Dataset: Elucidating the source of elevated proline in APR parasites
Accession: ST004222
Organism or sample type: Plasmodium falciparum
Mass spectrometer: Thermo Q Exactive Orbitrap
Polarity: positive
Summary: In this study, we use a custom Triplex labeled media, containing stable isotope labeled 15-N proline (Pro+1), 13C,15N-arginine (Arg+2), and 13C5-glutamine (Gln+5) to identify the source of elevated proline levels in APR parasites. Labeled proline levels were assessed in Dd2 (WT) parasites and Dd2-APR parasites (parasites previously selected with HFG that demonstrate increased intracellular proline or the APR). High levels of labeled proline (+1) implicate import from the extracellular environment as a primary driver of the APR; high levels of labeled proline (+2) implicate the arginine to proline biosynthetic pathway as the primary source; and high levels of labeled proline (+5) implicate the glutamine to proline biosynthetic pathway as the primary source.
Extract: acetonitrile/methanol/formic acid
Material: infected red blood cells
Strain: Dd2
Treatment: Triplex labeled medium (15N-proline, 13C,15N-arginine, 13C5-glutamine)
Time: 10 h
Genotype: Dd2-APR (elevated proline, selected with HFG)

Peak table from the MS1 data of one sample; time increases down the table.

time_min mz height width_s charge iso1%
1.71 251.201 2.9e5 8 - -
1.71 490.198 2.6e5 4 - -
1.71 262.253 2.6e5 4 - -
1.71 297.206 2.5e5 6 - -
1.71 302.233 2.2e5 6 - -
1.71 299.222 2.0e5 9 - -
1.71 618.620 1.9e5 3 - -
1.71 201.149 1.8e5 5 - -
1.71 265.217 1.7e5 8 - -
1.71 383.243 1.7e5 8 - -
1.71 72.180 1.6e5 1 - -
1.71 301.201 1.6e5 4 - -
1.71 520.209 1.5e5 4 - -
1.71 644.634 1.3e5 2 - -
1.71 329.196 1.3e5 4 - -
1.71 321.243 1.2e5 8 - -
1.71 654.619 1.2e5 3 - -
1.71 614.551 1.2e5 3 - -
1.71 70.067 3.9e5 3 - -
1.71 98.984 3.1e5 3 - -
1.71 87.044 2.3e5 4 - -
1.71 635.618 1.5e5 3 - -
1.72 285.206 6.2e5 6 - -
1.72 387.156 4.1e5 5 1 23
1.72 72.068 3.8e5 3 - -
1.72 671.272 3.5e5 5 - -
1.72 581.241 2.9e5 4 - -
1.72 369.183 2.5e5 4 - -
1.72 582.244 2.0e5 5 - -
1.72 448.188 1.8e5 3 - -
1.72 70.179 1.8e5 3 - -
1.72 287.186 1.8e5 4 - -
1.72 71.844 1.6e5 2 - -
1.72 279.196 1.4e5 9 - -
1.72 155.047 1.2e5 3 - -
1.72 70.066 1.2e5 3 - -
1.72 167.143 1.1e5 7 - -
1.72 668.596 7.8e5 4 1 61
1.72 267.172 6.5e5 3 1 16
1.72 243.159 5.4e5 5 - -
1.72 279.113 3.9e5 4 1 21
1.72 211.110 3.3e5 4 - -
1.72 205.144 2.1e5 3 - -
1.72 139.112 1.5e5 8 - -
1.72 341.196 1.1e5 4 - -
1.73 264.269 7.1e5 6 1 21
1.73 616.604 3.5e5 3 1 55
1.73 161.133 2.1e5 9 - -
1.73 405.166 1.7e5 4 - -
1.73 644.598 4.7e5 3 1 45
1.73 123.117 3.4e5 9 - -
1.73 223.170 3.4e5 6 - -
1.73 626.588 3.4e5 3 1 47
1.73 299.186 3.1e5 5 - -
1.73 257.058 3.1e5 3 - -
1.73 249.185 2.9e5 6 - -
1.73 642.580 2.6e5 3 - -
1.73 636.630 2.3e5 3 1 48
1.73 179.143 2.2e5 5 - -
1.73 657.256 2.2e5 13 - -
1.73 655.241 2.1e5 6 - -
1.73 125.096 1.9e5 8 - -
1.73 295.191 1.7e5 5 - -
1.73 71.844 1.6e5 2 - -
1.73 127.112 1.5e5 5 - -
1.73 309.170 1.3e5 4 - -
1.73 293.175 1.2e5 6 - -
1.73 496.245 1.2e5 3 - -
1.73 614.588 1.1e5 1 - -
1.73 313.119 1.1e5 8 - -
1.74 239.164 6.7e5 5 - -
1.74 257.175 4.3e5 5 - -
1.74 283.191 4.2e5 6 - -
1.74 255.159 4.0e5 5 - -
1.74 123.081 3.9e5 8 - -
1.74 454.173 3.8e5 7 - -
1.74 269.175 3.7e5 6 - -
1.74 634.614 3.3e5 3 - -
1.74 210.113 3.0e5 3 - -
1.74 285.124 2.9e5 5 - -
1.74 227.164 2.9e5 8 - -
1.74 213.149 2.8e5 5 - -
1.74 315.134 2.8e5 6 - -
1.74 618.583 2.8e5 2 1 51
1.74 600.572 2.7e5 2 1 37
1.74 147.117 2.7e5 8 - -
1.74 235.170 2.4e5 6 - -
1.74 297.134 2.4e5 5 - -
1.74 81.070 1.5e5 9 - -
1.74 233.154 1.4e5 5 - -
1.74 159.081 1.3e5 4 - -
1.74 528.190 1.3e5 3 - -
1.74 274.084 1.3e5 2 - -
1.74 315.181 1.2e5 6 - -
1.74 301.119 1.2e5 3 - -
1.74 229.144 7.2e5 3 1 14
1.74 225.149 5.1e5 5 - -
1.74 594.583 4.2e5 2 1 48
1.74 576.572 3.5e5 2 1 44
1.74 281.175 3.3e5 5 - -
